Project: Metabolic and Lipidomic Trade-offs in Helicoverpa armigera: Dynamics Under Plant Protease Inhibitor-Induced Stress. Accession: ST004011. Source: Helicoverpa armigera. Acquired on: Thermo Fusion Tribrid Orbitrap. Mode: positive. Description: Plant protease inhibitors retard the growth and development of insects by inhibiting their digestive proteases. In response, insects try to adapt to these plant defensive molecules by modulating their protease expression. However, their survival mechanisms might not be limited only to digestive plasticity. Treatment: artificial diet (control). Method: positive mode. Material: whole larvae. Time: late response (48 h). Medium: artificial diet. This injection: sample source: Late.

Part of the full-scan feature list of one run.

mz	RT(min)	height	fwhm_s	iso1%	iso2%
284.2925	1.62	7.9e4	13	-	-
450.2012	1.62	7.1e4	13	-	-
381.2718	1.62	7.0e4	16	-	-
470.3443	1.62	6.6e4	14	-	-
303.3018	1.65	5.4e5	11	-	-
614.3259	1.65	4.8e5	14	32	-
564.3020	1.65	2.8e5	14	38	-
449.2955	1.65	2.6e5	11	22	-
303.8678	1.65	2.4e5	9	-	-
300.7510	1.65	2.3e5	9	-	-
331.1853	1.65	2.0e5	14	27	-
357.1444	1.65	8.0e4	20	-	-
540.3623	1.65	7.4e4	18	-	-
510.3156	1.65	6.4e4	13	-	-
465.2693	1.65	6.4e4	13	-	-
292.1967	1.65	5.9e4	16	-	-
540.4068	1.65	5.6e4	11	-	-
661.4242	1.65	4.9e4	47	-	-
410.3070	1.65	4.8e4	14	-	-
483.3281	1.65	4.1e4	20	-	-
283.2607	1.65	4.1e4	16	-	-
500.2734	1.68	9.1e5	16	33	-
819.6170	1.68	5.0e5	7	48	14
309.2040	1.68	2.8e5	16	16	-
302.3215	1.68	2.0e5	13	-	-
850.5153	1.68	2.0e5	9	-	-
665.4557	1.68	1.4e5	42	-	-
588.2248	1.68	1.1e5	24	-	-
1118.5708	1.68	9.9e4	13	47	-
302.3319	1.68	8.0e4	13	-	-
848.4992	1.68	6.0e4	7	-	-
350.3027	1.68	4.8e4	34	-	-
478.2894	1.71	9.3e5	14	26	5
544.2609	1.71	8.0e5	20	31	4
302.3147	1.71	5.6e5	14	-	-
349.3187	1.71	5.0e5	13	25	-
993.5874	1.71	4.5e5	11	67	20
997.5460	1.71	3.6e5	13	49	15
306.2767	1.71	3.6e5	13	24	-
1035.6344	1.71	2.1e5	5	41	-
